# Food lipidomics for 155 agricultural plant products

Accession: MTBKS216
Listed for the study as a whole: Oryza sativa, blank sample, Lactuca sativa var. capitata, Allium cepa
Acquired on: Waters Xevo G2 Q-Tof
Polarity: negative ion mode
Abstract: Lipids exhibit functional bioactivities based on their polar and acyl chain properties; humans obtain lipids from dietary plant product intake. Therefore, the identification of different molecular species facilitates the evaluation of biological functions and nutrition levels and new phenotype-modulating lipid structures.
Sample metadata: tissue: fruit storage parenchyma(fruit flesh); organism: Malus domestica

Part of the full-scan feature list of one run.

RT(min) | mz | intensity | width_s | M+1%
6.16 | 199.803 | 1.6e2 | 4 | -
6.16 | 181.060 | 1.0e2 | 2 | -
6.18 | 695.474 | 3.8e2 | 4 | -
6.18 | 1088.721 | 3.6e2 | 3 | -
6.18 | 101.934 | 2.3e2 | 5 | -
6.18 | 187.941 | 1.1e2 | 3 | -
6.18 | 197.810 | 2.8e2 | 2 | -
6.18 | 116.928 | 2.9e2 | 3 | -
6.18 | 159.977 | 2.5e2 | 1 | -
6.18 | 200.862 | 1.1e2 | 2 | -
6.18 | 160.844 | 9.1e1 | 2 | -
6.19 | 243.948 | 1.2e2 | 3 | -
6.19 | 850.654 | 1.0e2 | 3 | -
6.20 | 1127.739 | 1.7e2 | 3 | -
6.21 | 231.934 | 1.3e2 | 2 | -
6.21 | 255.827 | 1.0e2 | 2 | -
6.21 | 146.962 | 2.6e2 | 3 | -
6.21 | 876.653 | 2.4e2 | 4 | -
6.21 | 691.440 | 2.3e2 | 3 | -
6.21 | 1129.693 | 2.1e2 | 1 | -
6.21 | 110.037 | 1.2e2 | 2 | -
6.21 | 693.451 | 3.5e2 | 2 | -
6.21 | 197.810 | 2.6e2 | 1 | -
6.21 | 1114.741 | 1.8e2 | 4 | -
6.22 | 115.001 | 4.4e2 | 4 | -
6.22 | 887.674 | 3.0e2 | 3 | -
6.22 | 318.717 | 2.4e2 | 4 | -
6.22 | 109.042 | 3.6e2 | 2 | -
6.22 | 101.933 | 3.6e2 | 2 | -
6.22 | 670.446 | 2.4e2 | 2 | -
6.22 | 221.844 | 2.0e2 | 3 | -
6.23 | 669.458 | 3.6e2 | 4 | -
6.23 | 148.049 | 2.8e2 | 1 | -
6.23 | 1093.768 | 2.2e2 | 2 | -
6.23 | 900.678 | 1.6e2 | 2 | -
6.23 | 1003.742 | 4.1e2 | 2 | -
6.23 | 1097.739 | 1.4e2 | 1 | -
6.23 | 162.892 | 1.3e2 | 2 | -
6.24 | 1092.756 | 3.9e2 | 3 | -
6.25 | 144.925 | 1.2e2 | 3 | -
